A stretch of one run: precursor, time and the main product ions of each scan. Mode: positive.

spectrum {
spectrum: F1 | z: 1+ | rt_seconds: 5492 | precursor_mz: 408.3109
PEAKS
130.0215;4%,
145.8126;4%,
145.8396;4%,
162.0940;5%,
163.0429;4%,
189.1368;4%,
220.7935;5%,
297.2807;4%,
318.7918;7%,
350.0584;4%,
362.8901;11%,
363.2536;28%,
389.8053;100%,
390.8048;7%,
390.9107;73%,
391.1621;5%
}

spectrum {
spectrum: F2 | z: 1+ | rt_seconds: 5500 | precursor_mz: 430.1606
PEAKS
208.9532;9%,
318.9222;23%,
320.9192;41%,
342.0177;5%,
368.0763;8%,
385.1031;100%,
413.0764;18%
}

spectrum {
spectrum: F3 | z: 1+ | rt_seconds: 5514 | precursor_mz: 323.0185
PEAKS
251.0340;14%,
295.0237;18%,
304.0242;55%,
305.0276;13%,
323.0186;100%
}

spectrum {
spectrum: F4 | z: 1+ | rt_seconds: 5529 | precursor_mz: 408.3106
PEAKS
219.0264;5%,
219.0769;5%,
251.0464;7%,
318.7940;4%,
362.8918;7%,
363.2534;24%,
389.8056;100%,
390.8055;7%,
390.9107;60%,
391.1614;6%
}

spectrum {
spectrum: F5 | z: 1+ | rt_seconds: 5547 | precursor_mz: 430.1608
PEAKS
208.9533;23%,
210.9507;9%,
279.0291;6%,
318.9222;51%,
319.9261;11%,
320.9195;91%,
342.0185;12%,
368.0762;14%,
385.1032;100%,
412.2427;8%,
412.2788;5%,
413.0771;28%
}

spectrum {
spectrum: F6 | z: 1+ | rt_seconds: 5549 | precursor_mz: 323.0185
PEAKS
251.0340;12%,
295.0237;16%,
304.0241;34%,
305.0276;6%,
323.0186;100%
}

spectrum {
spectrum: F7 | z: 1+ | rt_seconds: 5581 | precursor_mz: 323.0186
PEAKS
251.0340;13%,
295.0238;17%,
304.0241;46%,
305.0276;10%,
323.0186;100%
}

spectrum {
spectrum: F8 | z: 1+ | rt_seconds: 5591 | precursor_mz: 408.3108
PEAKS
116.0440;4%,
116.1490;5%,
117.9967;5%,
143.1434;5%,
166.9763;5%,
205.8333;4%,
259.2372;4%,
261.1851;5%,
291.1582;4%,
348.7520;4%,
362.8914;10%,
363.2531;31%,
389.8057;100%,
390.2758;4%,
390.8037;5%,
390.9111;59%
}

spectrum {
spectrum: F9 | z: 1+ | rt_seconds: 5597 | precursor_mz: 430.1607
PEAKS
208.9529;11%,
210.9500;5%,
318.9221;25%,
319.9257;6%,
320.9191;47%,
342.0177;4%,
368.0763;11%,
385.1033;100%,
413.0773;17%
}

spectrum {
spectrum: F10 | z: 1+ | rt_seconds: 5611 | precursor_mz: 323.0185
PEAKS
251.0339;13%,
295.0237;17%,
304.0240;57%,
305.0275;14%,
323.0185;100%
}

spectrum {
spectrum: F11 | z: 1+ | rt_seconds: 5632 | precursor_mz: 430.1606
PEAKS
208.9531;18%,
210.9502;5%,
279.0297;6%,
318.9223;34%,
319.9251;9%,
320.9193;67%,
341.0173;5%,
342.0177;13%,
368.0761;9%,
385.1031;100%,
413.0773;16%
}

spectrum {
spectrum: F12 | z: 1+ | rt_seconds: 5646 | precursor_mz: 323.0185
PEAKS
251.0340;12%,
295.0238;16%,
304.0242;33%,
305.0276;6%,
323.0186;100%
}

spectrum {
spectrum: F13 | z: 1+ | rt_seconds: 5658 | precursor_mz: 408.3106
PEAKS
114.8811;4%,
198.9099;4%,
214.2211;4%,
251.0468;10%,
318.7916;5%,
362.8906;7%,
363.2539;14%,
389.8054;100%,
390.8064;12%,
390.9111;62%,
391.1591;8%
}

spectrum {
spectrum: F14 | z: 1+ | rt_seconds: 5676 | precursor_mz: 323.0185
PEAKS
251.0340;13%,
295.0238;17%,
304.0242;44%,
305.0276;10%,
323.0186;100%
}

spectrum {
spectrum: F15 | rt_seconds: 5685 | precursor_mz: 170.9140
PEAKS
55.9394;5%,
56.0672;4%,
57.0572;5%,
57.9449;5%,
58.0067;6%,
59.9948;6%,
71.0856;9%,
76.9160;5%,
79.9936;7%,
81.9378;6%,
87.8757;7%,
139.8837;5%,
145.8980;5%,
152.9035;16%,
165.9858;5%,
165.9892;5%,
170.9140;100%
}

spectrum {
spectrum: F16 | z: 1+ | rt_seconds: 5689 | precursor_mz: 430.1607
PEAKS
208.9532;10%,
210.9500;6%,
318.9221;32%,
319.9249;6%,
320.9191;65%,
342.0193;4%,
368.0764;5%,
385.1031;100%,
412.2827;4%,
413.0770;21%
}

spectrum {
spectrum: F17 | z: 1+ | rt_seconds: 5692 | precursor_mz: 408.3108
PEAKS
134.0737;5%,
187.8347;6%,
250.7365;5%,
256.2024;5%,
291.7744;7%,
318.7971;8%,
362.8896;17%,
363.2523;25%,
389.8054;100%,
390.9108;75%,
391.1614;12%,
405.2524;6%
}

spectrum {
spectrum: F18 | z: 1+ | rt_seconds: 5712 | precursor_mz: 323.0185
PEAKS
251.0340;12%,
295.0238;16%,
304.0242;39%,
305.0276;8%,
323.0186;100%
}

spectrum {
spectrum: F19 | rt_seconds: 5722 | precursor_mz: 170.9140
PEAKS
56.9788;5%,
63.9797;6%,
64.9442;5%,
66.0376;7%,
66.8880;6%,
71.0854;8%,
75.9482;6%,
77.9481;6%,
90.9845;6%,
106.0909;6%,
110.8431;6%,
120.0235;9%,
150.1314;7%,
152.9037;12%,
154.1105;8%,
165.1083;7%,
170.9140;100%
}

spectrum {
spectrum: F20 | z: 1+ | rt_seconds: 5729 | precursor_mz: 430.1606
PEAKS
208.9531;18%,
210.9499;10%,
279.0288;5%,
318.9224;45%,
319.9252;6%,
320.9192;78%,
342.0172;8%,
368.0767;11%,
385.1031;100%,
412.2788;5%,
413.0767;11%
}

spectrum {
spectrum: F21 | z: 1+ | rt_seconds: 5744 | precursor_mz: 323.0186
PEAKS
251.0339;13%,
295.0237;17%,
304.0241;41%,
305.0275;9%,
323.0186;100%
}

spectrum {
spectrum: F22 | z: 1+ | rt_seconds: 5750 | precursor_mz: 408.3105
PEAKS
120.0492;4%,
162.1701;4%,
362.8889;6%,
363.2522;16%,
389.8056;100%,
390.8065;6%,
390.9106;45%,
391.1603;8%
}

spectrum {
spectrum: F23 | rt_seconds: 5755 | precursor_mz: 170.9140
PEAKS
55.0526;5%,
71.0855;9%,
119.9512;6%,
120.0236;9%,
125.8396;5%,
136.0073;5%,
152.9031;16%,
158.8332;5%,
170.9141;100%
}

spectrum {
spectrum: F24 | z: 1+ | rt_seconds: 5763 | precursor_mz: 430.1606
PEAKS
208.9535;8%,
279.0290;6%,
318.9223;26%,
319.9267;4%,
320.9191;48%,
342.0186;6%,
368.0760;7%,
385.1029;100%,
413.0763;19%
}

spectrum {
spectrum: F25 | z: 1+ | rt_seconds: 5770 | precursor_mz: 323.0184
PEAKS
223.0389;1%,
251.0340;9%,
252.0373;2%,
295.0237;13%,
296.0270;3%,
305.0276;3%,
306.0298;1%,
307.2015;4%,
323.0186;100%
}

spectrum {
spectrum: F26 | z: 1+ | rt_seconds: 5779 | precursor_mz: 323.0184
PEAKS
251.0340;13%,
295.0238;16%,
304.0241;40%,
305.0276;8%,
323.0186;100%
}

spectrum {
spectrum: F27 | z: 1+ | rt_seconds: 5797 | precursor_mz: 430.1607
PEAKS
208.9532;18%,
210.9503;5%,
279.0283;6%,
318.9219;33%,
319.9252;6%,
320.9192;67%,
341.0181;5%,
342.0173;15%,
368.0762;7%,
384.7666;7%,
385.1031;100%,
413.0768;17%
}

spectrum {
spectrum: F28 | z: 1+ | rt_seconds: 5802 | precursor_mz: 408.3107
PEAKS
120.0236;5%,
171.1140;4%,
185.0500;4%,
362.8905;13%,
363.2529;18%,
379.7194;4%,
389.8053;100%,
390.8060;8%,
390.9108;61%,
391.1620;5%
}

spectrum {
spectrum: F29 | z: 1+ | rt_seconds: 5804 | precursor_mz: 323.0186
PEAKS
223.0392;1%,
251.0339;9%,
252.0372;2%,
295.0237;12%,
296.0272;3%,
305.0274;4%,
306.0294;2%,
307.2017;5%,
323.0186;100%
}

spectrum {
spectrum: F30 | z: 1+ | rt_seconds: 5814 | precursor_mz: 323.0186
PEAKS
251.0340;13%,
295.0237;16%,
304.0241;38%,
305.0275;8%,
323.0186;100%
}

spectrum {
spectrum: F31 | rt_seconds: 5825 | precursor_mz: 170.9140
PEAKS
50.9032;5%,
53.0362;6%,
62.8837;6%,
71.0507;7%,
71.0856;7%,
82.9610;5%,
83.0140;6%,
88.0531;6%,
92.1126;6%,
110.9134;5%,
129.1469;6%,
146.8654;6%,
152.9041;10%,
166.9378;5%,
170.9140;100%
}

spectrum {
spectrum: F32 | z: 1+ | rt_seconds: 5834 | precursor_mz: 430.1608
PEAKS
208.9534;13%,
279.0284;4%,
318.9225;37%,
319.9246;8%,
320.9194;74%,
342.0191;12%,
368.0768;6%,
385.1031;100%,
395.0631;5%,
413.0766;22%
}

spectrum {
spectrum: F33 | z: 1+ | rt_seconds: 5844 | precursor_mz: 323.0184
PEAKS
251.0340;13%,
295.0237;17%,
304.0241;35%,
305.0276;7%,
323.0186;100%
}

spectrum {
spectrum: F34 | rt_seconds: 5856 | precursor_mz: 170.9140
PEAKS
65.9090;5%,
65.9316;5%,
68.0053;6%,
90.9306;6%,
99.9155;5%,
120.0235;12%,
122.1065;5%,
126.9205;6%,
152.8401;5%,
152.9035;12%,
155.9024;6%,
159.1218;6%,
170.9141;100%
}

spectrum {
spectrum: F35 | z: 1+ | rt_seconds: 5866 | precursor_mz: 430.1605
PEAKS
208.9534;10%,
210.9509;6%,
279.0289;7%,
318.9225;33%,
319.9252;5%,
320.9193;54%,
342.0179;10%,
368.0760;11%,
385.1031;100%,
412.0649;5%,
413.0769;18%
}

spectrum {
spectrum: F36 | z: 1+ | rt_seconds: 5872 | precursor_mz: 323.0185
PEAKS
223.0388;1%,
251.0340;10%,
252.0374;1%,
295.0237;13%,
296.0271;2%,
305.0276;4%,
306.0293;1%,
307.2014;1%,
323.0187;100%
}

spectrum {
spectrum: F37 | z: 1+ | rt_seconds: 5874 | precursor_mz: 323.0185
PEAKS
251.0340;12%,
295.0238;15%,
304.0242;39%,
305.0276;7%,
323.0186;100%
}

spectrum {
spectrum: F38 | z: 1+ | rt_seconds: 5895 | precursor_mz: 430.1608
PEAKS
208.9534;11%,
210.9508;4%,
279.0291;6%,
318.9224;29%,
319.9256;9%,
320.9193;48%,
342.0184;10%,
368.0766;8%,
385.1031;100%,
413.0768;13%
}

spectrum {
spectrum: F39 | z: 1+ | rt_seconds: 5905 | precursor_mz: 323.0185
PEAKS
223.0390;1%,
251.0339;9%,
252.0373;2%,
295.0237;13%,
296.0270;4%,
305.0273;4%,
306.0294;2%,
307.2017;4%,
323.0186;100%
}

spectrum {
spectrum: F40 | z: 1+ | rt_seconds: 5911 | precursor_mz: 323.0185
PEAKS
251.0339;13%,
295.0237;18%,
304.0242;37%,
305.0275;8%,
323.0186;100%
}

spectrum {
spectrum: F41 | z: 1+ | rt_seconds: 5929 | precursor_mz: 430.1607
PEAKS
208.9530;11%,
210.9492;5%,
279.0281;6%,
318.9222;33%,
319.9274;5%,
320.9192;61%,
342.0184;10%,
368.0762;14%,
385.1031;100%,
413.0765;20%
}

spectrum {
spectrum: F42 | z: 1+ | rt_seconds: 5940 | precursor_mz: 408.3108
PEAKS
360.7646;4%,
363.2530;23%,
389.8056;100%,
390.8058;4%,
390.9109;55%
}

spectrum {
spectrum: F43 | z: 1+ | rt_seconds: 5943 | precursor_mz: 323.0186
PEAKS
223.0384;1%,
251.0339;9%,
252.0372;2%,
295.0237;13%,
296.0269;3%,
305.0276;4%,
306.0292;1%,
307.2016;3%,
323.0186;100%
}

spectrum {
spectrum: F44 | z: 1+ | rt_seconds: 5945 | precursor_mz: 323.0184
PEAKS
251.0339;12%,
295.0237;17%,
304.0241;40%,
305.0275;8%,
323.0186;100%
}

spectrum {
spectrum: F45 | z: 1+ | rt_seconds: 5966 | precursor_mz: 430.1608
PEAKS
208.9534;9%,
210.9503;5%,
279.0294;7%,
318.9222;41%,
319.9258;5%,
320.9192;80%,
336.2100;4%,
342.0188;8%,
368.0764;9%,
385.1030;100%,
413.0774;16%
}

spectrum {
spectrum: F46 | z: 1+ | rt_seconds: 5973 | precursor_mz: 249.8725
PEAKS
64.9510;6%,
71.0025;6%,
102.9305;6%,
106.8607;5%,
108.0214;5%,
113.8599;6%,
117.0993;5%,
143.1316;6%,
153.1224;7%,
165.0543;7%,
185.0426;6%,
214.0746;7%,
231.8621;100%,
232.0390;21%,
232.8700;34%,
246.0729;6%,
249.8726;97%
}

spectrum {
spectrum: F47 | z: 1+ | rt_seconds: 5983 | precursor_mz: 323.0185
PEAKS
251.0339;13%,
295.0237;17%,
304.0241;36%,
305.0275;8%,
323.0186;100%
}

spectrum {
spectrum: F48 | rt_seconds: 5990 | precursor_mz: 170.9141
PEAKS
73.0528;5%,
79.0997;6%,
103.1295;6%,
152.9035;20%,
156.1761;6%,
170.9142;100%
}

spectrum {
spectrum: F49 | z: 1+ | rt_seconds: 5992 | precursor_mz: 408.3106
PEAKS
298.1358;4%,
362.8919;6%,
363.2537;16%,
389.8057;100%,
390.8067;4%,
390.9109;40%
}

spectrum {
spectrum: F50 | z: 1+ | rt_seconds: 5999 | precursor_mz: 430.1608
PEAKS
208.9530;12%,
210.9497;6%,
279.0285;5%,
318.9223;35%,
319.9265;5%,
320.9191;61%,
341.0191;4%,
342.0181;10%,
368.0761;7%,
385.1031;100%,
413.0779;17%
}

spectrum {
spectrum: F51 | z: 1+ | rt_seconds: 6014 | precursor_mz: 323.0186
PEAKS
251.0340;12%,
295.0237;18%,
304.0241;36%,
305.0275;8%,
323.0186;100%
}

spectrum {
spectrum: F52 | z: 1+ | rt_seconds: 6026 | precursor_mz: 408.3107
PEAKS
251.0455;6%,
269.2475;4%,
331.8516;4%,
362.8900;11%,
363.1684;5%,
363.2537;15%,
389.8055;100%,
390.8061;8%,
390.9110;49%,
391.1591;6%
}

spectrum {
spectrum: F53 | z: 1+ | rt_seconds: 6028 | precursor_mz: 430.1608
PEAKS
208.9534;14%,
210.9501;5%,
318.9223;29%,
319.9259;5%,
320.9193;57%,
342.0188;9%,
368.0766;8%,
385.1032;100%,
413.0765;13%
}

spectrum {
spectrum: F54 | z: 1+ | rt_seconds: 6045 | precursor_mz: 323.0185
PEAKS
251.0340;12%,
295.0237;17%,
304.0241;32%,
305.0276;7%,
323.0186;100%
}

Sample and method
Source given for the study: environmental samples
Acquired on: LTQ Orbitrap Velos Pro
Study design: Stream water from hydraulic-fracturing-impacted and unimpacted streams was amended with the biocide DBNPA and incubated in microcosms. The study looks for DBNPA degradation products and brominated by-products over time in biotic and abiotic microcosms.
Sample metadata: microcosm type: abiotic; health: hydraulic fracturing impacted; setting: Alex Branch stream; treatment: DBNPA biocide; material: stream water; time: day 0
Data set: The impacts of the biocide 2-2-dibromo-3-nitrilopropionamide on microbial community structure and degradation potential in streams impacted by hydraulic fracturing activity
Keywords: DBNPA, small molecule, bromine, stream water, fracking, metabolite
Repository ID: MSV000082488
